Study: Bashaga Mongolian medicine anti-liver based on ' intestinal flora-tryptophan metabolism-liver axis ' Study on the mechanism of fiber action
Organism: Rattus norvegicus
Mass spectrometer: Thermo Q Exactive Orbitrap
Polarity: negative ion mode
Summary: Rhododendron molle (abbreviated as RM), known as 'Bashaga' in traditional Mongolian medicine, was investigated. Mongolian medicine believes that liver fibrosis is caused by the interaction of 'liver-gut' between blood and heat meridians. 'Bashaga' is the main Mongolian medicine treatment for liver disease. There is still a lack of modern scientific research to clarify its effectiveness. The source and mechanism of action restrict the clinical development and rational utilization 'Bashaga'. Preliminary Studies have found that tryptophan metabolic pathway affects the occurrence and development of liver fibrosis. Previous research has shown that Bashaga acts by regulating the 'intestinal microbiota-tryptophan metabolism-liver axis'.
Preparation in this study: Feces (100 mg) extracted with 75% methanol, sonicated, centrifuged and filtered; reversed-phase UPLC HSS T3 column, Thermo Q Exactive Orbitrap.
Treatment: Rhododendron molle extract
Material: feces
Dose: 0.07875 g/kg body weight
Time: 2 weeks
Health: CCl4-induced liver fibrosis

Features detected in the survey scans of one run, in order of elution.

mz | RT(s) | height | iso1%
527.192 | 220 | 3.2e5 | -
401.125 | 220 | 3.1e5 | -
407.265 | 220 | 3.0e5 | -
375.202 | 220 | 2.4e5 | -
511.291 | 220 | 2.2e5 | -
211.097 | 220 | 2.2e5 | -
541.302 | 220 | 1.9e5 | -
452.250 | 220 | 1.8e5 | -
445.153 | 220 | 1.8e5 | -
227.067 | 220 | 1.7e5 | -
515.323 | 220 | 1.6e5 | -
475.237 | 220 | 1.3e5 | -
303.126 | 220 | 1.3e5 | -
137.023 | 220 | 1.2e5 | -
417.119 | 222 | 5.5e5 | -
431.174 | 222 | 5.4e5 | -
383.208 | 222 | 4.9e5 | 28
353.127 | 222 | 4.9e5 | -
364.161 | 222 | 4.5e5 | -
405.249 | 222 | 4.5e5 | -
429.158 | 222 | 4.3e5 | -
450.297 | 222 | 3.8e5 | -
579.151 | 222 | 3.6e5 | -
297.134 | 222 | 3.4e5 | -
357.192 | 222 | 3.2e5 | -
347.207 | 222 | 2.9e5 | -
559.258 | 222 | 2.9e5 | -
447.169 | 222 | 2.8e5 | -
375.109 | 222 | 2.8e5 | -
309.102 | 222 | 2.8e5 | -
335.117 | 222 | 2.7e5 | -
417.195 | 222 | 2.5e5 | -
530.254 | 222 | 2.3e5 | -
454.266 | 222 | 2.3e5 | -
516.293 | 222 | 2.1e5 | -
417.213 | 222 | 2.0e5 | -
543.318 | 222 | 2.0e5 | -
309.135 | 222 | 1.9e5 | -
617.299 | 222 | 1.9e5 | -
404.237 | 222 | 1.8e5 | -
469.117 | 222 | 1.8e5 | -
345.192 | 222 | 1.7e5 | -
427.143 | 222 | 1.7e5 | -
468.296 | 222 | 1.7e5 | -
445.190 | 222 | 1.6e5 | -
619.315 | 222 | 1.6e5 | -
453.216 | 222 | 1.6e5 | -
343.176 | 222 | 1.6e5 | -
561.274 | 222 | 1.6e5 | -
244.070 | 222 | 1.5e5 | -
429.195 | 222 | 1.5e5 | -
467.195 | 222 | 1.5e5 | -
315.145 | 222 | 1.4e5 | -
465.180 | 222 | 1.3e5 | -
517.211 | 222 | 1.3e5 | -
171.102 | 222 | 1.3e5 | -
587.213 | 222 | 1.2e5 | -
575.251 | 222 | 1.2e5 | -
371.116 | 222 | 1.1e5 | -
383.077 | 224 | 5.9e5 | -
283.119 | 224 | 5.3e5 | -
317.106 | 224 | 4.6e5 | -
613.192 | 224 | 2.6e5 | -
337.133 | 224 | 2.5e5 | -
383.244 | 224 | 2.1e5 | -
583.258 | 224 | 1.8e5 | -
267.091 | 224 | 1.8e5 | -
502.220 | 224 | 1.8e5 | -
355.176 | 224 | 1.8e5 | -
283.086 | 224 | 1.7e5 | -
437.302 | 224 | 1.4e5 | -
496.240 | 224 | 1.4e5 | -
605.336 | 224 | 1.3e5 | -
455.140 | 224 | 1.3e5 | -
585.273 | 224 | 1.1e5 | -
351.181 | 226 | 5.4e5 | -
363.109 | 226 | 3.8e5 | -
247.155 | 226 | 3.6e5 | -
299.096 | 226 | 3.6e5 | -
413.056 | 226 | 2.7e5 | -
513.307 | 226 | 2.4e5 | -
282.086 | 226 | 2.4e5 | -
395.291 | 226 | 2.3e5 | -
571.256 | 226 | 2.2e5 | -
185.081 | 226 | 2.0e5 | -
327.091 | 226 | 2.0e5 | -
255.124 | 226 | 2.0e5 | -
601.305 | 226 | 1.9e5 | -
553.302 | 226 | 1.4e5 | -
437.254 | 228 | 5.2e5 | -
241.144 | 228 | 4.8e5 | -
555.187 | 228 | 4.7e5 | 36
197.081 | 228 | 4.5e5 | -
619.278 | 228 | 4.4e5 | 42
433.190 | 228 | 3.5e5 | -
311.150 | 228 | 3.2e5 | -
633.245 | 228 | 3.2e5 | -
351.112 | 228 | 3.2e5 | -
615.208 | 228 | 3.1e5 | -
503.232 | 228 | 2.9e5 | -
127.075 | 228 | 2.7e5 | -
753.384 | 228 | 2.5e5 | -
401.164 | 228 | 2.5e5 | -
449.185 | 228 | 2.4e5 | -
489.271 | 228 | 2.3e5 | -
473.185 | 228 | 2.2e5 | -
403.179 | 228 | 2.2e5 | -
381.158 | 228 | 2.1e5 | -
414.081 | 228 | 2.1e5 | -
430.281 | 228 | 1.9e5 | -
477.176 | 228 | 1.9e5 | -
239.129 | 228 | 1.8e5 | -
433.244 | 228 | 1.8e5 | -
435.239 | 228 | 1.8e5 | -
574.305 | 228 | 1.7e5 | -
499.201 | 228 | 1.7e5 | -
353.197 | 228 | 1.7e5 | -
557.241 | 228 | 1.6e5 | -
377.161 | 228 | 1.5e5 | -
599.289 | 228 | 1.5e5 | -
521.275 | 228 | 1.2e5 | -
425.302 | 231 | 5.7e5 | -
223.097 | 231 | 5.4e5 | -
401.218 | 231 | 5.1e5 | -
571.219 | 231 | 5.0e5 | -
291.091 | 231 | 4.8e5 | -
315.181 | 231 | 4.3e5 | -
421.152 | 231 | 4.2e5 | -
361.093 | 231 | 4.0e5 | -
527.268 | 231 | 3.7e5 | -
297.171 | 231 | 3.6e5 | -
269.139 | 231 | 3.6e5 | -
553.339 | 231 | 3.0e5 | -
267.124 | 231 | 2.5e5 | -
523.291 | 231 | 2.5e5 | -
537.308 | 231 | 2.4e5 | -
425.185 | 231 | 2.3e5 | -
391.104 | 231 | 2.2e5 | -
295.118 | 231 | 2.2e5 | -
437.221 | 231 | 2.2e5 | -
399.202 | 231 | 2.0e5 | -
390.258 | 231 | 2.0e5 | -
289.112 | 231 | 1.9e5 | -
555.317 | 231 | 1.8e5 | -
327.181 | 231 | 1.7e5 | -
541.247 | 231 | 1.7e5 | -
341.160 | 231 | 1.4e5 | -
465.250 | 231 | 1.4e5 | -
279.090 | 231 | 1.1e5 | -
413.218 | 231 | 1.1e5 | -
411.239 | 233 | 4.8e5 | 20
525.307 | 233 | 4.7e5 | 27
299.186 | 233 | 4.7e5 | -
539.323 | 233 | 4.3e5 | -
495.296 | 233 | 4.3e5 | 32
293.107 | 233 | 3.9e5 | -
369.228 | 233 | 3.9e5 | -
470.229 | 233 | 3.9e5 | -
409.259 | 233 | 3.7e5 | -
337.166 | 233 | 3.7e5 | -
489.252 | 233 | 3.7e5 | -
631.240 | 233 | 3.3e5 | -
539.192 | 233 | 3.0e5 | -
541.339 | 233 | 2.8e5 | -
499.328 | 233 | 2.4e5 | -
851.386 | 233 | 2.3e5 | -
557.279 | 233 | 2.2e5 | -
603.320 | 233 | 2.1e5 | -
514.282 | 233 | 2.0e5 | -
461.324 | 233 | 2.0e5 | -
571.294 | 233 | 1.9e5 | -
445.259 | 233 | 1.6e5 | -
573.273 | 233 | 1.5e5 | -
525.253 | 233 | 1.5e5 | -
497.220 | 233 | 1.5e5 | -
569.333 | 233 | 1.5e5 | -
419.185 | 233 | 1.5e5 | -
449.146 | 235 | 5.5e5 | -
387.149 | 235 | 5.1e5 | -
881.397 | 235 | 4.9e5 | 46
493.300 | 235 | 4.0e5 | -
502.183 | 235 | 3.4e5 | -
378.119 | 235 | 3.1e5 | -
567.353 | 235 | 2.9e5 | -
445.328 | 235 | 2.5e5 | -
575.287 | 235 | 2.1e5 | -
259.182 | 235 | 2.1e5 | -
373.187 | 235 | 2.1e5 | -
387.185 | 235 | 2.0e5 | -
369.192 | 235 | 1.5e5 | -
408.224 | 235 | 1.4e5 | -
533.296 | 235 | 1.3e5 | -
407.208 | 235 | 1.2e5 | -
419.081 | 237 | 5.0e5 | -
439.269 | 237 | 4.4e5 | -
651.292 | 237 | 3.9e5 | -
507.296 | 237 | 3.0e5 | 39
301.109 | 237 | 2.5e5 | -
483.237 | 237 | 2.3e5 | -
629.224 | 237 | 2.2e5 | -
450.235 | 237 | 2.2e5 | -
544.312 | 237 | 2.1e5 | -
395.208 | 237 | 2.1e5 | -
228.075 | 237 | 1.6e5 | -
397.223 | 237 | 1.2e5 | -
339.181 | 239 | 5.5e5 | -
581.166 | 239 | 5.5e5 | -
637.276 | 239 | 5.5e5 | -
885.429 | 239 | 4.8e5 | -
470.284 | 239 | 4.8e5 | -
687.270 | 239 | 4.6e5 | 39
515.313 | 239 | 4.5e5 | 35
521.312 | 239 | 4.4e5 | 30
948.423 | 239 | 4.0e5 | -
407.135 | 239 | 3.9e5 | -
235.064 | 239 | 3.8e5 | -
599.213 | 239 | 3.7e5 | -
279.124 | 239 | 3.3e5 | -
331.155 | 239 | 3.2e5 | -
551.358 | 239 | 3.0e5 | -
413.164 | 239 | 2.7e5 | -
482.261 | 239 | 2.4e5 | -
265.144 | 239 | 2.3e5 | -
431.229 | 239 | 2.1e5 | -
401.200 | 239 | 1.8e5 | -
502.314 | 239 | 1.5e5 | -
455.266 | 239 | 1.5e5 | -
517.299 | 239 | 1.4e5 | -
371.207 | 239 | 1.3e5 | -
417.228 | 239 | 1.1e5 | -
567.187 | 239 | 1.1e5 | -
443.313 | 241 | 5.8e5 | -
509.312 | 241 | 5.8e5 | 27
439.283 | 241 | 5.4e5 | -
632.198 | 241 | 5.0e5 | -
430.227 | 241 | 4.3e5 | -
351.218 | 241 | 4.2e5 | -
385.133 | 241 | 4.0e5 | -
359.114 | 241 | 3.9e5 | -
689.286 | 241 | 3.7e5 | -
409.223 | 241 | 3.3e5 | -
397.142 | 241 | 2.7e5 | -
429.252 | 241 | 2.6e5 | -
555.264 | 241 | 2.5e5 | -
267.160 | 241 | 2.4e5 | -
155.107 | 241 | 2.3e5 | -
605.298 | 241 | 2.3e5 | -
451.201 | 241 | 1.9e5 | -
385.169 | 241 | 1.7e5 | -
397.259 | 241 | 1.4e5 | -
499.201 | 241 | 1.4e5 | -
559.294 | 241 | 1.4e5 | -
227.092 | 244 | 5.9e5 | -
375.275 | 244 | 5.8e5 | -
569.279 | 244 | 5.7e5 | 36
523.328 | 244 | 3.9e5 | 31
549.307 | 244 | 3.8e5 | -
301.202 | 244 | 3.6e5 | -
545.279 | 244 | 3.2e5 | -
343.119 | 244 | 3.1e5 | -
483.206 | 244 | 2.9e5 | 46
393.265 | 244 | 2.8e5 | -
406.115 | 244 | 2.3e5 | -
555.225 | 244 | 2.1e5 | -
555.354 | 244 | 2.0e5 | -
390.168 | 244 | 1.8e5 | -
457.190 | 244 | 1.8e5 | -
553.374 | 244 | 1.7e5 | -
459.206 | 244 | 1.6e5 | -
505.281 | 244 | 1.4e5 | -
542.297 | 244 | 1.2e5 | -
235.926 | 244 | 1.2e5 | -
355.213 | 244 | 1.1e5 | -
561.309 | 244 | 9.5e4 | -
379.249 | 246 | 5.9e5 | -
482.321 | 246 | 4.8e5 | -
459.241 | 246 | 4.7e5 | -
353.233 | 246 | 4.7e5 | -
309.134 | 246 | 3.3e5 | -
615.245 | 246 | 3.2e5 | -
489.286 | 246 | 2.8e5 | -
363.239 | 246 | 2.5e5 | -
635.260 | 246 | 2.5e5 | -
413.255 | 246 | 2.5e5 | -
597.198 | 246 | 2.3e5 | -
493.281 | 246 | 1.6e5 | -
484.256 | 246 | 1.4e5 | -
329.197 | 246 | 1.4e5 | -
255.160 | 246 | 1.4e5 | -
438.271 | 246 | 1.2e5 | -
423.242 | 246 | 1.1e5 | -
584.344 | 246 | 8.7e4 | -
440.275 | 248 | 3.7e5 | -
139.112 | 248 | 3.6e5 | -
316.135 | 248 | 3.5e5 | -
144.044 | 248 | 2.7e5 | -
558.310 | 248 | 2.7e5 | -
377.281 | 248 | 2.4e5 | -
443.174 | 248 | 2.2e5 | -
419.313 | 248 | 2.1e5 | -
566.296 | 248 | 1.2e5 | -
571.385 | 248 | 9.1e4 | -
401.254 | 250 | 2.6e5 | -
877.368 | 250 | 2.6e5 | -
407.244 | 250 | 2.1e5 | -
295.155 | 250 | 1.9e5 | -
269.176 | 250 | 1.5e5 | -
200.128 | 250 | 1.4e5 | -
491.329 | 250 | 1.2e5 | -
436.255 | 250 | 1.1e5 | -
549.343 | 250 | 9.5e4 | -
325.166 | 250 | 9.1e4 | -
615.235 | 252 | 2.7e5 | -
541.284 | 252 | 1.7e5 | -
387.203 | 252 | 9.7e4 | -
282.086 | 252 | 9.2e4 | -
207.931 | 252 | 7.3e4 | -
433.259 | 254 | 3.5e5 | 28
399.185 | 254 | 2.9e5 | -
543.263 | 254 | 2.5e5 | -
239.092 | 254 | 2.5e5 | -
213.113 | 254 | 1.9e5 | -
423.203 | 254 | 1.1e5 | -
441.297 | 254 | 1.0e5 | -
257.819 | 254 | 9.1e4 | -
523.199 | 254 | 8.6e4 | -
573.309 | 254 | 8.5e4 | -
611.345 | 256 | 5.3e5 | -
459.252 | 256 | 5.1e5 | 30
373.260 | 256 | 4.8e5 | 21
496.274 | 256 | 4.5e5 | 36
283.097 | 256 | 3.0e5 | -
809.302 | 256 | 1.9e5 | -
466.266 | 256 | 1.8e5 | -
511.273 | 256 | 1.8e5 | -
583.258 | 256 | 1.7e5 | -
613.229 | 256 | 1.7e5 | -
380.252 | 256 | 1.4e5 | -
499.237 | 256 | 9.8e4 | -
527.358 | 256 | 8.1e4 | -
251.129 | 259 | 5.9e5 | -
514.284 | 259 | 5.3e5 | -
491.302 | 259 | 5.1e5 | 34
477.286 | 259 | 3.8e5 | 37
473.257 | 259 | 3.8e5 | -
449.254 | 259 | 3.8e5 | -
435.274 | 259 | 3.2e5 | 36
403.216 | 259 | 3.0e5 | -
347.151 | 259 | 2.8e5 | -
525.343 | 259 | 2.8e5 | -
467.232 | 259 | 2.6e5 | -
445.328 | 259 | 2.5e5 | -
401.233 | 259 | 2.1e5 | -
481.280 | 259 | 1.9e5 | -
583.219 | 259 | 1.8e5 | -
646.213 | 259 | 1.6e5 | -
402.237 | 259 | 1.2e5 | -
421.225 | 259 | 9.3e4 | -
417.249 | 259 | 9.0e4 | -
229.144 | 259 | 7.8e4 | -
464.219 | 261 | 1.9e5 | -
467.211 | 261 | 1.6e5 | -
373.223 | 261 | 1.2e5 | -
552.362 | 261 | 1.2e5 | -
425.302 | 263 | 4.3e5 | -
429.195 | 263 | 3.7e5 | -
449.290 | 263 | 3.6e5 | -
501.284 | 263 | 3.6e5 | 25
537.177 | 263 | 2.6e5 | -
519.297 | 263 | 2.4e5 | -
749.280 | 263 | 2.0e5 | -
469.264 | 263 | 1.8e5 | -
429.232 | 263 | 1.8e5 | -
293.140 | 263 | 1.6e5 | -
554.342 | 263 | 1.0e5 | -
492.258 | 265 | 5.1e5 | 42
837.548 | 265 | 4.7e5 | -
419.244 | 265 | 4.6e5 | 28
517.098 | 265 | 4.3e5 | -
341.197 | 265 | 4.3e5 | -
316.117 | 265 | 3.9e5 | -
831.562 | 265 | 3.6e5 | 60
507.205 | 265 | 3.1e5 | -
539.268 | 265 | 3.1e5 | -
393.228 | 265 | 2.5e5 | -
193.090 | 265 | 2.5e5 | -
521.234 | 265 | 2.4e5 | -
361.286 | 265 | 2.4e5 | -
751.231 | 265 | 2.0e5 | -
371.190 | 265 | 1.9e5 | -
236.096 | 265 | 1.8e5 | -
569.369 | 265 | 1.6e5 | -
550.186 | 265 | 1.5e5 | -
401.163 | 265 | 1.2e5 | -
466.243 | 265 | 1.0e5 | -
385.169 | 265 | 9.9e4 | -
540.362 | 265 | 9.7e4 | -
571.328 | 265 | 9.7e4 | -
609.329 | 267 | 1.6e5 | -
349.168 | 267 | 1.6e5 | -
